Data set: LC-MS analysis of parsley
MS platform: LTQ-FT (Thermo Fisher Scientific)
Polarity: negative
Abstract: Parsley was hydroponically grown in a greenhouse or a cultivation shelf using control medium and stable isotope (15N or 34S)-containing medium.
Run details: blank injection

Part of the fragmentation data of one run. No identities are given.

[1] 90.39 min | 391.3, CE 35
    297.4(20)
    327.3(97)
    337.4(53)
    345.2(999)
    347.1(38)
    371.1(21)
    373.3(290)
    374.6(22)
    375.5(28)

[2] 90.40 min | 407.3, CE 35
    329.5(22)
    343.5(79)
    389.4(999)

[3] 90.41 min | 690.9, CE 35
    378.5(383)
    437.6(197)
    446.4(121)
    451.3(230)
    483.4(131)
    488.7(371)
    582.4(150)
    609.1(173)
    627.2(352)
    628.1(141)
    639.5(169)
    644.8(538)
    646.2(137)
    647.0(170)
    653.3(486)
    667.6(264)
    672.5(999)
    690.6(238)

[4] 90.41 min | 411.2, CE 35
    281.3(150)
    321.1(92)
    339.4(999)
    343.3(105)
    357.4(362)
    366.6(181)
    367.5(235)
    368.3(177)
    371.2(144)
    374.9(85)
    380.0(104)
    390.3(332)
    391.3(430)
    392.3(337)
    393.1(280)
    393.7(136)
    395.3(173)
    401.5(248)

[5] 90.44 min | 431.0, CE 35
    169.0(632)
    218.9(69)
    231.1(70)
    257.5(21)
    281.1(999)
    331.3(28)
    340.4(21)
    384.2(23)
    413.2(33)
    431.1(65)

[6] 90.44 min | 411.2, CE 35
    261.4(49)
    281.4(63)
    323.2(80)
    331.2(84)
    339.3(999)
    353.0(63)
    357.4(189)
    365.1(89)
    366.8(325)
    367.4(103)
    368.9(64)
    390.5(169)
    391.3(139)
    392.4(330)
    393.3(507)
    394.6(258)
    395.3(117)
    411.0(132)

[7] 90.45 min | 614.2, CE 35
    339.5(409)
    393.8(232)
    474.3(490)
    513.5(338)
    546.0(204)
    552.1(640)
    555.6(401)
    564.2(380)
    568.2(999)
    569.2(426)
    571.2(183)
    572.0(179)
    578.7(210)
    595.5(716)
    596.3(214)
    597.1(470)
    608.9(258)
    613.8(378)

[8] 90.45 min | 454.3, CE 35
    201.0(24)
    408.3(999)
    436.0(76)

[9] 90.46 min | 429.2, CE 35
    158.8(170)
    160.9(92)
    217.1(85)
    281.3(95)
    311.6(100)
    325.4(154)
    339.4(652)
    341.4(999)
    342.9(354)
    355.3(266)
    357.4(110)
    367.4(79)
    383.3(345)
    388.5(155)
    393.4(257)
    409.0(120)
    411.2(527)
    413.4(314)

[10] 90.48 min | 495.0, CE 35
    431.1(999)

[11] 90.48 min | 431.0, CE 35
    169.0(810)
    219.0(43)
    231.1(121)
    281.0(999)
    282.1(42)
    340.4(30)
    342.6(34)
    412.5(40)
    413.4(51)
    422.3(26)
    431.1(25)

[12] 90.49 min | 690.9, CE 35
    328.2(142)
    421.3(115)
    455.6(146)
    605.1(104)
    628.6(106)
    632.9(258)
    635.9(134)
    644.2(570)
    644.9(999)
    655.4(355)
    656.8(120)
    662.5(207)
    664.6(200)
    672.3(740)
    673.2(809)
    681.1(806)
    686.8(102)
    690.9(915)

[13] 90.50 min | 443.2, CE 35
    223.1(81)
    293.2(358)
    311.4(101)
    315.0(247)
    326.5(85)
    335.2(194)
    337.4(187)
    353.5(244)
    355.3(254)
    371.1(263)
    381.5(119)
    387.4(999)
    389.4(407)
    397.6(85)
    399.4(230)
    407.3(458)
    411.4(81)
    425.2(573)

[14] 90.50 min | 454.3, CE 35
    407.7(143)
    408.4(999)
    436.0(89)

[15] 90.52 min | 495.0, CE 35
    431.1(999)

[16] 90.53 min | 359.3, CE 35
    341.3(999)
    343.0(45)

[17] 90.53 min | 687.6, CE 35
    197.2(48)
    415.9(69)
    479.4(21)
    529.5(23)
    602.5(27)
    609.6(22)
    624.5(101)
    641.0(149)
    641.7(999)
    643.1(75)
    643.8(27)
    669.3(177)
    687.6(32)

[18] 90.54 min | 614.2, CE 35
    255.7(153)
    459.4(168)
    481.5(412)
    486.3(121)
    533.2(200)
    545.0(120)
    548.1(171)
    557.5(179)
    558.5(163)
    561.3(166)
    567.2(336)
    568.1(717)
    570.3(134)
    576.5(303)
    577.5(327)
    578.4(128)
    595.8(999)
    596.7(525)

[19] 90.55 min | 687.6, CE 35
    331.3(25)
    363.0(45)
    381.5(27)
    499.9(49)
    546.5(25)
    556.4(68)
    560.6(83)
    581.1(922)
    593.7(78)
    602.4(96)
    614.5(56)
    625.5(37)
    642.7(999)
    645.0(23)
    652.3(69)
    656.7(46)
    670.8(318)
    680.1(57)

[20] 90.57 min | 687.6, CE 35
    310.8(22)
    323.2(23)
    327.3(26)
    433.5(26)
    611.6(21)
    623.2(37)
    641.7(999)
    642.3(21)
    643.0(22)
    650.6(25)
    661.0(34)
    669.2(96)
    670.4(38)
    677.7(35)
    687.8(45)

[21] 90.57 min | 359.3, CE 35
    341.3(999)
    343.4(29)

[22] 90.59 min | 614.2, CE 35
    211.3(165)
    312.9(394)
    380.5(167)
    389.2(201)
    525.7(156)
    545.9(268)
    546.5(291)
    548.9(239)
    553.0(129)
    557.3(140)
    567.6(403)
    568.3(424)
    570.4(999)
    576.6(630)
    577.9(138)
    586.6(227)
    595.4(453)
    596.3(165)

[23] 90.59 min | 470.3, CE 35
    326.1(29)
    335.5(34)
    406.2(29)
    408.4(82)
    411.6(41)
    413.0(36)
    416.0(59)
    423.3(59)
    424.4(49)
    425.4(102)
    426.3(999)
    427.3(37)
    432.1(34)
    434.2(342)
    451.2(408)
    452.3(265)
    453.3(136)
    455.2(214)

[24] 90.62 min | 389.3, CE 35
    343.4(50)
    371.3(999)
    372.4(130)
    373.4(163)

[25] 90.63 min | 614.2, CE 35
    261.2(153)
    272.0(179)
    273.6(370)
    286.0(204)
    301.5(370)
    307.5(165)
    408.4(157)
    521.1(172)
    552.7(255)
    555.7(301)
    567.7(999)
    569.4(662)
    570.7(235)
    576.4(254)
    594.4(422)
    595.9(812)
    596.6(784)
    597.5(197)

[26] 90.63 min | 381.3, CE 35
    168.9(94)
    231.3(73)
    265.3(104)
    294.8(95)
    297.1(195)
    307.0(62)
    313.5(331)
    319.2(81)
    333.3(78)
    334.9(114)
    337.3(344)
    340.8(104)
    343.3(109)
    351.5(119)
    361.1(210)
    362.6(187)
    363.5(999)
    365.3(257)

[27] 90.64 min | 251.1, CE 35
    152.6(30)
    163.1(65)
    167.2(81)
    171.3(31)
    177.0(83)
    180.2(33)
    189.4(53)
    193.2(33)
    195.3(423)
    207.2(79)
    208.0(76)
    209.2(999)
    221.4(60)
    223.0(185)
    233.1(126)
    251.2(517)

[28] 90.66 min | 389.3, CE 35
    325.5(20)
    343.2(37)
    353.2(21)
    371.3(999)
    372.4(149)
    373.4(142)

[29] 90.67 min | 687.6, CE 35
    513.2(50)
    553.5(36)
    554.6(31)
    581.1(999)
    594.5(36)
    602.2(26)
    606.5(51)
    620.2(59)
    625.2(85)
    641.9(264)
    642.7(778)
    644.7(37)
    669.6(108)
    670.2(52)
    670.9(155)
    674.7(59)
    679.2(61)
    680.0(35)

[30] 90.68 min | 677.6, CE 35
    223.2(93)
    325.3(127)
    347.3(75)
    391.6(78)
    567.4(132)
    573.7(111)
    593.2(185)
    594.5(83)
    602.7(133)
    606.3(247)
    613.4(250)
    630.4(132)
    638.9(313)
    641.2(166)
    642.0(131)
    659.1(999)
    660.3(924)
    665.6(295)

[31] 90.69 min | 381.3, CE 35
    201.1(113)
    225.4(64)
    241.2(65)
    267.3(65)
    283.4(59)
    309.1(55)
    313.3(270)
    321.5(75)
    323.4(67)
    325.2(64)
    333.3(120)
    335.3(67)
    337.3(428)
    338.4(111)
    344.8(128)
    361.1(187)
    363.2(999)
    364.0(148)

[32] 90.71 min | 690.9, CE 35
    291.2(103)
    307.3(103)
    347.8(193)
    419.4(92)
    553.7(207)
    567.9(126)
    600.4(127)
    601.5(96)
    606.7(87)
    608.2(92)
    618.0(153)
    644.8(837)
    645.8(83)
    654.6(283)
    673.0(999)
    673.8(461)
    682.2(407)
    690.9(265)

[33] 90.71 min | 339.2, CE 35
    183.0(118)
    184.2(55)
    239.0(25)
    267.4(41)
    271.2(168)
    277.3(20)
    285.1(54)
    295.2(107)
    303.2(47)
    319.3(28)
    321.3(999)
    322.2(28)
    323.3(214)

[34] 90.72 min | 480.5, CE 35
    167.1(104)
    215.9(68)
    280.9(180)
    309.3(89)
    311.3(163)
    334.2(71)
    412.1(165)
    413.2(97)
    416.3(72)
    417.0(75)
    434.2(912)
    435.2(314)
    436.4(150)
    444.2(169)
    449.3(100)
    462.0(999)
    462.8(213)
    463.5(426)

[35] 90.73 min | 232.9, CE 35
    215.0(999)
    215.9(24)
    233.1(36)

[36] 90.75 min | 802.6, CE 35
    275.4(27)
    339.3(40)
    581.9(36)
    632.4(22)
    690.5(50)
    730.5(23)
    742.6(999)
    748.3(89)
    749.8(30)
    756.3(92)
    759.9(35)
    778.7(34)
    784.0(38)
    793.1(35)
    802.8(56)

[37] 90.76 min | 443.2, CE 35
    196.9(70)
    201.1(95)
    225.2(100)
    233.5(71)
    293.2(87)
    321.3(177)
    335.3(136)
    337.4(577)
    339.4(167)
    353.4(425)
    371.5(78)
    387.3(999)
    389.4(257)
    397.0(328)
    399.2(377)
    407.3(526)
    424.7(323)
    425.5(274)

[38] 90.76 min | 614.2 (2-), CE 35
    231.1(81)
    305.3(165)
    396.4(162)
    448.1(86)
    482.9(261)
    497.3(100)
    518.1(237)
    549.4(92)
    553.2(276)
    567.4(338)
    570.1(999)
    578.6(211)
    583.5(154)
    587.3(92)
    595.4(415)
    596.4(832)
    606.0(126)
    613.9(92)

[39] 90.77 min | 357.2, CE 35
    201.2(30)
    215.0(39)
    229.3(41)
    243.1(27)
    255.3(27)
    257.2(49)
    263.0(21)
    271.3(29)
    285.3(78)
    297.3(32)
    299.3(45)
    311.1(36)
    313.2(26)
    315.4(22)
    323.3(61)
    325.4(25)
    339.3(999)
    341.4(139)

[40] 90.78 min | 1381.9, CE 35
    1323.2(999)
    1337.0(999)

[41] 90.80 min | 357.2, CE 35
    171.0(21)
    185.0(21)
    213.2(22)
    229.2(29)
    231.1(26)
    243.3(21)
    257.2(51)
    263.4(33)
    271.3(54)
    283.3(28)
    285.2(45)
    299.3(49)
    313.3(35)
    315.4(23)
    323.4(47)
    339.3(999)
    341.3(159)

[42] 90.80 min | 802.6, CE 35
    279.3(33)
    465.5(31)
    581.3(23)
    584.3(21)
    651.0(42)
    675.4(23)
    727.3(22)
    742.6(999)
    744.7(43)
    746.8(41)
    756.7(76)
    784.6(136)
    794.1(37)
    802.7(64)

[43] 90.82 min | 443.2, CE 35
    134.9(106)
    229.2(57)
    261.2(87)
    277.4(189)
    293.2(163)
    303.6(60)
    337.5(60)
    344.5(64)
    353.4(436)
    355.4(56)
    370.8(240)
    375.2(74)
    387.4(999)
    389.4(210)
    396.9(231)
    399.2(251)
    407.5(113)
    425.1(571)

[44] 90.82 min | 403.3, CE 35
    155.0(40)
    257.1(49)
    313.3(20)
    341.2(219)
    359.2(181)
    361.1(59)
    369.3(25)
    386.6(57)
    387.3(999)
    388.3(33)
    389.6(55)

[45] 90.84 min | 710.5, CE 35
    279.3(999)
    280.4(372)
    387.5(60)
    429.6(45)
    446.0(48)
    447.5(144)
    448.4(46)
    560.3(40)
    569.1(33)
    606.5(54)
    639.2(41)
    666.7(57)
    672.8(35)
    692.1(268)
    692.9(52)
    701.2(96)
    701.9(66)
    710.7(160)

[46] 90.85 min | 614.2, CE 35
    277.2(156)
    299.4(139)
    311.4(138)
    341.4(169)
    344.0(146)
    457.9(248)
    483.1(216)
    526.6(239)
    546.2(143)
    553.6(184)
    568.2(241)
    570.5(425)
    578.7(424)
    591.7(290)
    594.7(396)
    595.8(999)
    596.7(544)
    613.9(178)

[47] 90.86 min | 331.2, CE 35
    112.9(23)
    251.3(310)
    258.9(45)
    268.2(51)
    271.1(30)
    285.1(252)
    295.2(95)
    312.7(86)
    313.3(999)
    313.9(27)
    331.5(23)

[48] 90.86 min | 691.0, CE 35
    252.3(267)
    329.9(449)
    338.1(360)
    384.5(205)
    391.9(254)
    561.4(295)
    603.3(378)
    631.6(258)
    644.7(999)
    647.1(516)
    647.9(355)
    668.9(211)
    672.0(378)
    673.1(463)
    681.9(325)
    682.8(379)
    688.2(258)
    690.8(808)

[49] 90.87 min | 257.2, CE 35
    111.9(46)
    155.0(48)
    163.4(51)
    168.9(28)
    173.0(30)
    185.2(86)
    195.1(139)
    197.3(44)
    211.2(431)
    213.1(252)
    221.4(30)
    237.2(75)
    239.0(999)

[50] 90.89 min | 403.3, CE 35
    169.0(33)
    192.5(30)
    229.2(46)
    233.1(147)
    273.0(37)
    309.4(75)
    316.8(39)
    318.2(71)
    330.9(52)
    339.4(739)
    357.1(539)
    359.2(202)
    367.1(115)
    369.4(83)
    375.7(53)
    385.2(999)
    385.9(63)
    387.3(827)

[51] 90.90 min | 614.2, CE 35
    278.0(243)
    281.0(246)
    314.9(187)
    359.3(238)
    414.2(236)
    481.8(485)
    532.9(195)
    546.2(486)
    551.8(477)
    554.8(161)
    561.5(141)
    568.0(404)
    571.1(150)
    572.4(150)
    577.4(684)
    578.3(186)
    585.0(171)
    596.2(999)

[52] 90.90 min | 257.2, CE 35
    83.0(58)
    107.2(39)
    141.3(51)
    161.1(100)
    179.0(61)
    197.3(117)
    199.1(40)
    202.9(77)
    211.4(318)
    213.3(449)
    219.2(166)
    220.0(103)
    237.3(73)
    239.1(999)
    240.1(200)
    241.2(205)
    253.1(58)
    257.4(53)

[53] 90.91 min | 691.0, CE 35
    237.4(129)
    256.0(147)
    348.2(62)
    561.9(64)
    576.5(58)
    607.4(192)
    623.8(114)
    633.2(58)
    644.8(999)
    646.8(110)
    649.0(135)
    654.2(56)
    661.6(65)
    668.1(107)
    672.6(385)
    673.5(96)
    682.2(182)
    690.8(360)

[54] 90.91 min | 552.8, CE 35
    203.8(178)
    221.9(517)
    271.0(87)
    384.1(125)
    456.4(420)
    480.1(177)
    485.1(161)
    506.2(150)
    507.9(102)
    508.8(257)
    514.4(86)
    516.3(281)
    534.7(999)
    535.9(151)
    536.8(45)
    538.2(177)
    544.4(34)
    553.0(40)

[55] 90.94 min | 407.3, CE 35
    329.4(28)
    343.4(84)
    389.3(999)

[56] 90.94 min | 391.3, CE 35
    327.3(145)
    337.2(99)
    345.3(999)
    347.0(102)
    355.1(44)
    373.3(372)
    374.4(67)
    375.4(28)

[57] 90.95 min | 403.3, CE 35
    135.0(20)
    151.0(67)
    175.0(29)
    200.9(20)
    217.3(31)
    316.9(57)
    329.5(27)
    335.8(49)
    339.3(267)
    341.2(42)
    357.3(137)
    359.1(46)
    367.5(80)
    385.1(999)
    387.4(339)
    394.1(58)

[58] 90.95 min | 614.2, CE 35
    217.3(132)
    277.4(282)
    297.4(274)
    335.4(278)
    387.5(965)
    440.1(232)
    488.2(176)
    535.4(216)
    543.2(201)
    549.1(251)
    556.4(181)
    567.9(750)
    570.3(999)
    577.5(161)
    585.8(352)
    595.5(690)
    596.3(578)
    605.3(389)

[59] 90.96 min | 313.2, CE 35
    114.9(52)
    197.4(28)
    213.3(159)
    219.1(27)
    233.4(40)
    235.2(71)
    237.4(37)
    241.4(43)
    249.3(68)
    251.3(619)
    253.3(367)
    258.9(70)
    267.4(170)
    269.5(500)
    294.5(113)
    295.1(999)
    296.1(30)
    297.2(107)

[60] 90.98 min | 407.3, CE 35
    329.4(28)
    343.4(89)
    389.3(999)

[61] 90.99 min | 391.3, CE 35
    289.3(36)
    323.2(20)
    327.4(120)
    333.2(31)
    337.4(48)
    345.3(999)
    347.0(20)
    355.6(20)
    363.3(29)
    373.4(452)
    374.4(46)
    375.3(64)

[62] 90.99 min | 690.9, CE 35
    224.2(130)
    273.4(98)
    304.4(105)
    375.9(78)
    518.7(77)
    597.9(71)
    606.0(126)
    610.7(161)
    611.6(104)
    626.4(142)
    627.1(98)
    629.4(316)
    644.6(999)
    645.2(465)
    647.4(108)
    654.4(96)
    672.8(897)
    690.8(302)

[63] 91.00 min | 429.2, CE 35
    143.8(90)
    275.2(120)
    277.4(144)
    279.4(81)
    325.3(374)
    339.4(714)
    341.3(390)
    342.9(333)
    355.6(117)
    357.7(140)
    367.1(198)
    373.0(129)
    382.9(336)
    385.2(212)
    386.9(98)
    401.2(134)
    411.0(999)
    413.3(192)

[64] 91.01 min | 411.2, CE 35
    243.2(72)
    281.2(123)
    320.0(44)
    339.4(999)
    349.2(98)
    353.4(52)
    357.4(146)
    365.4(108)
    367.2(204)
    368.1(43)
    375.0(51)
    376.3(139)
    391.7(142)
    392.4(263)
    393.4(246)
    394.1(47)
    395.4(148)
    396.3(83)

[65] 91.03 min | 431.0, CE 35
    169.0(695)
    231.1(100)
    257.2(45)
    281.1(999)
    339.4(136)
    340.3(86)
    342.3(48)
    363.1(58)
    371.6(53)
    384.2(49)
    386.3(60)
    387.8(48)
    392.1(43)
    403.3(58)
    412.6(367)
    413.3(80)
    415.1(90)
    431.0(117)

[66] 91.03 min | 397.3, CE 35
    195.0(119)
    239.5(91)
    250.9(83)
    264.0(77)
    325.3(452)
    325.9(145)
    335.2(233)
    339.4(205)
    343.4(999)
    351.4(112)
    353.2(281)
    359.5(39)
    360.8(60)
    361.6(74)
    367.6(83)
    377.4(98)
    379.1(913)
    379.9(385)

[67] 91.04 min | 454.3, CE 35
    407.6(169)
    408.4(999)
    436.2(54)

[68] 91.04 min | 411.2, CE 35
    281.2(51)
    321.1(36)
    339.4(999)
    349.6(123)
    351.2(45)
    353.0(235)
    357.2(144)
    365.1(61)
    367.1(184)
    367.8(77)
    369.0(34)
    375.1(96)
    390.5(51)
    391.5(123)
    392.7(496)
    393.5(156)
    395.1(316)
    410.8(98)

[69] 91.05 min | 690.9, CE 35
    413.4(125)
    464.4(144)
    480.6(173)
    525.4(97)
    545.0(84)
    578.4(221)
    580.5(242)
    582.3(188)
    584.9(114)
    607.4(515)
    644.2(121)
    644.9(306)
    647.4(149)
    653.9(143)
    655.7(228)
    658.6(227)
    672.9(999)
    691.0(496)

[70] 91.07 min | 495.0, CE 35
    431.1(999)
    456.2(21)

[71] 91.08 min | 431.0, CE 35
    168.9(709)
    230.9(193)
    253.3(65)
    256.9(63)
    264.4(66)
    281.0(999)
    339.3(105)
    342.4(129)
    345.1(58)
    369.7(73)
    385.1(207)
    386.1(71)
    394.6(144)
    398.4(56)
    412.5(268)
    413.3(345)
    415.2(71)
    431.0(132)

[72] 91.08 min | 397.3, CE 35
    130.9(49)
    213.2(41)
    257.2(40)
    264.3(111)
    309.3(68)
    311.3(67)
    325.3(377)
    335.2(52)
    339.5(168)
    343.5(630)
    351.2(243)
    352.7(159)
    353.3(338)
    359.2(115)
    361.6(139)
    379.2(999)
    380.0(537)
    397.1(113)

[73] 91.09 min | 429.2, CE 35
    241.3(94)
    259.6(258)
    300.2(96)
    325.5(153)
    327.5(241)
    331.2(195)
    339.3(873)
    341.4(999)
    343.3(128)
    355.3(193)
    369.1(113)
    382.8(259)
    383.7(268)
    385.1(246)
    393.0(97)
    410.8(807)
    411.5(398)
    412.9(468)

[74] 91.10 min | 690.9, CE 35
    275.0(213)
    276.2(223)
    448.2(537)
    563.6(350)
    582.2(335)
    599.9(207)
    639.0(192)
    644.4(573)
    646.6(999)
    649.0(544)
    652.2(224)
    655.9(184)
    668.4(424)
    672.1(500)
    673.2(459)
    681.3(344)
    682.0(387)
    690.8(354)
